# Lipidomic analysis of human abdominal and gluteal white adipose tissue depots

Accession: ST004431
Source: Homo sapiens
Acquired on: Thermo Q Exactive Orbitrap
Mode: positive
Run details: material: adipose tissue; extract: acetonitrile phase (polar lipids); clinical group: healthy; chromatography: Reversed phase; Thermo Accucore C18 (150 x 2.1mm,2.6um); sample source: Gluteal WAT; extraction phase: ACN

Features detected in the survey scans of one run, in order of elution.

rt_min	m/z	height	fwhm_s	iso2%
21.07	696.5788	5.4e4	30	-
21.11	774.2756	6.7e4	30	-
21.11	372.1365	6.1e4	65	-
21.11	406.9535	5.6e4	24	-
21.16	378.9012	1.0e5	827	-
21.16	593.4433	7.6e4	41	-
21.20	719.8554	1.3e5	711	-
21.20	553.4607	7.8e4	37	-
21.25	883.7173	1.2e5	11	-
21.25	408.9192	6.4e4	19	-
21.25	619.3531	5.4e4	24	-
21.29	489.8770	5.3e4	19	-
21.29	845.8008	5.2e4	19	-
21.34	514.8767	8.3e4	732	-
21.34	575.8486	5.9e4	24	-
21.34	319.2252	5.3e4	38	-
21.38	570.4378	6.2e4	32	-
21.42	836.7716	5.4e5	27	16
21.42	841.7273	4.8e5	19	17
21.42	683.6029	5.9e4	112	-
21.47	411.1198	7.7e4	748	-
21.51	461.3283	6.8e4	43	-
21.51	325.2007	6.3e4	37	-
21.51	429.8441	6.2e4	54	-
21.51	296.2307	6.0e4	27	-
21.51	488.9567	5.6e4	45	-
21.51	538.8007	4.7e4	19	-
21.60	930.8490	6.0e5	16	22
21.60	975.7616	1.3e5	11	-
21.60	926.8186	8.4e4	11	-
21.60	931.7777	8.1e4	11	-
21.60	726.6248	6.1e4	19	-
21.60	263.1647	5.5e4	29	-
21.60	333.3352	5.4e4	83	-
21.65	810.7553	5.0e5	19	-
21.65	928.8342	4.5e5	16	-
21.65	815.7109	3.4e5	40	-
21.65	933.7898	2.9e5	16	-
21.65	439.1513	1.3e5	868	-
21.65	464.8954	7.8e4	746	-
21.65	255.1960	6.6e4	302	-
21.65	684.6138	5.8e4	259	-
21.65	964.7856	5.7e4	51	-
21.65	427.2461	5.5e4	43	-
21.69	603.5355	8.3e4	16	-
21.69	701.2562	5.8e4	21	-
21.69	281.2117	5.4e4	77	-
21.69	396.9075	5.3e4	51	-
21.69	816.5700	5.1e4	37	-
21.74	949.7455	2.6e5	13	-
21.74	577.5200	1.5e5	29	-
21.74	561.1108	6.7e4	629	-
21.74	566.5715	6.2e4	190	-
21.74	300.2175	6.2e4	201	-
21.74	263.0820	6.2e4	21	-
21.74	313.0977	5.9e4	67	-
21.74	337.2164	5.4e4	29	-
21.74	655.5718	4.7e4	27	-
21.78	356.3892	6.5e4	158	-
21.78	325.2375	6.3e4	54	-
21.78	426.2189	5.8e4	93	-
21.78	369.4294	5.3e4	37	-
21.82	493.1232	1.1e5	873	-
21.82	261.0929	6.3e4	19	-
21.82	699.7975	6.0e4	80	-
21.87	855.8301	7.0e4	296	-
21.87	476.3311	6.3e4	75	-
21.91	306.2431	5.8e4	301	-
21.91	376.3066	5.5e4	35	-
21.96	890.8185	3.2e5	24	-
21.96	687.2036	6.2e4	56	-
21.96	446.3486	5.7e4	88	-
22.00	416.3547	5.9e4	61	-
22.00	263.1648	5.7e4	45	-
22.00	296.2308	5.2e4	35	-
22.05	916.8348	8.5e4	19	-
22.05	714.4702	5.6e4	32	-
22.05	974.8152	5.3e4	45	-
22.05	585.4780	5.0e4	35	-
22.09	356.2893	6.1e4	56	-
22.09	402.3586	5.2e4	53	-
22.13	869.7586	1.5e5	40	-
22.13	372.1366	5.9e4	59	-
22.13	328.2570	5.2e4	40	-
22.13	263.0821	5.0e4	21	-
22.13	582.8640	4.7e4	43	-
22.18	864.8036	2.1e5	43	-
22.18	845.7010	1.3e5	16	-
22.18	787.8427	9.7e4	732	-
22.22	507.1391	8.5e4	816	-
22.22	453.1669	5.2e4	37	-
22.27	895.7749	2.3e5	16	-
22.27	450.3586	5.9e4	59	-
22.27	406.9537	5.9e4	61	-
22.27	538.8007	5.1e4	16	-
22.31	888.7674	6.1e4	19	-
22.31	417.3021	5.0e4	27	-
22.36	470.8130	5.4e4	32	-
22.36	964.7861	5.3e4	21	-
22.36	415.1068	5.1e4	27	-
22.40	838.7879	1.7e5	27	-
22.40	843.7432	1.3e5	48	-
22.40	542.9289	5.4e4	21	-
22.40	436.8586	4.7e4	24	-
22.44	432.9193	5.4e4	56	-
22.44	489.8773	5.0e4	16	-
22.49	870.7630	9.0e4	37	-
22.53	930.8507	3.1e5	16	-
22.53	935.8066	2.5e5	16	-
22.53	448.3518	5.7e4	40	-
22.53	593.4437	5.3e4	24	-
22.58	427.2463	5.8e4	115	-
22.67	373.2957	4.9e4	27	-
22.71	696.5787	6.4e4	78	-
22.71	659.5159	5.1e4	29	-
22.71	538.8008	4.8e4	22	-
22.76	699.5976	6.6e4	185	-
22.76	726.6253	6.0e4	32	-
22.76	282.2798	5.5e4	80	-
22.76	326.2331	5.5e4	29	-
22.76	396.9077	5.0e4	30	-
22.76	633.8077	4.5e4	19	-
22.80	925.7633	2.2e5	13	-
22.80	932.8616	8.0e4	24	-
22.85	729.5207	5.9e4	104	-
22.85	311.2951	5.1e4	27	-
22.89	420.9690	4.7e4	27	-
22.94	311.1273	5.6e4	54	-
22.94	381.2258	4.8e4	27	-
22.98	899.7477	1.7e5	16	-
22.98	760.5853	5.2e4	32	-
22.98	415.1066	4.5e4	46	-
23.03	417.3020	6.2e4	32	-
23.03	341.2688	5.5e4	35	-
23.03	359.8595	5.2e4	94	-
23.03	816.5704	5.1e4	40	-
23.03	846.4866	5.1e4	30	-
23.03	274.2745	4.8e4	16	-
23.07	557.8646	5.8e4	22	-
23.07	610.5420	5.7e4	104	-
23.07	687.2028	5.4e4	24	-
23.11	894.8104	7.4e4	48	-
23.11	356.2891	5.0e4	35	-
23.11	774.2753	4.8e4	16	-
23.11	414.1840	4.8e4	22	-
23.16	263.1648	5.0e4	91	-
23.21	888.7664	7.5e4	126	-
23.21	408.9187	5.7e4	78	-
23.21	638.3102	5.2e4	19	-
23.21	863.7539	5.0e4	46	-
23.21	532.8827	4.9e4	24	-
23.25	457.2754	5.0e4	51	-
23.25	830.8090	4.7e4	27	-
23.30	852.8023	3.5e5	22	18
23.30	857.7585	2.8e5	19	-
23.30	294.2411	5.5e4	78	-
23.30	426.2190	5.4e4	32	-
23.34	635.8808	7.4e4	342	-
23.34	974.8150	5.6e4	81	-
23.34	333.3352	5.5e4	46	-
23.34	373.2955	5.4e4	24	-
23.34	767.7859	5.2e4	38	-
23.34	726.6249	5.2e4	30	-
23.34	575.1263	4.5e4	22	-
23.39	761.2217	5.5e4	38	-
23.43	280.2357	5.9e4	89	-
23.43	714.4706	5.3e4	62	-
23.43	898.7960	4.9e4	27	-
23.43	554.4634	4.7e4	35	-
23.43	372.1364	4.5e4	19	-
23.48	604.7912	5.5e4	67	-
23.48	369.2641	4.8e4	19	-
23.48	902.8179	4.3e4	21	-
23.48	372.1672	4.3e4	19	-
23.52	319.2252	6.8e4	213	-
23.56	363.1723	5.6e4	99	-
23.56	376.3068	5.3e4	29	-
23.56	383.3165	4.4e4	19	-
23.61	450.3586	6.7e4	56	-
23.61	379.2530	5.7e4	40	-
23.61	615.5801	5.1e4	27	-
23.61	483.3430	4.4e4	32	-
23.61	453.1668	4.4e4	37	-
23.65	774.2750	5.6e4	59	-
23.65	326.2333	5.1e4	21	-
23.70	464.9126	4.8e4	48	-
23.70	326.3424	4.8e4	24	-
23.74	932.8658	8.8e4	13	-
23.74	937.8213	7.1e4	13	-
23.74	426.2190	5.9e4	133	-
23.74	465.3625	5.5e4	86	-
23.74	542.9291	5.1e4	56	-
23.74	263.0820	4.8e4	13	-
23.79	489.8771	5.2e4	81	-
23.79	450.8966	4.7e4	32	-
23.83	479.1073	4.7e4	37	-
23.88	504.3212	5.3e4	40	-
23.88	282.2797	5.1e4	16	-
23.88	356.2891	4.5e4	16	-
23.92	556.9442	5.7e4	141	-
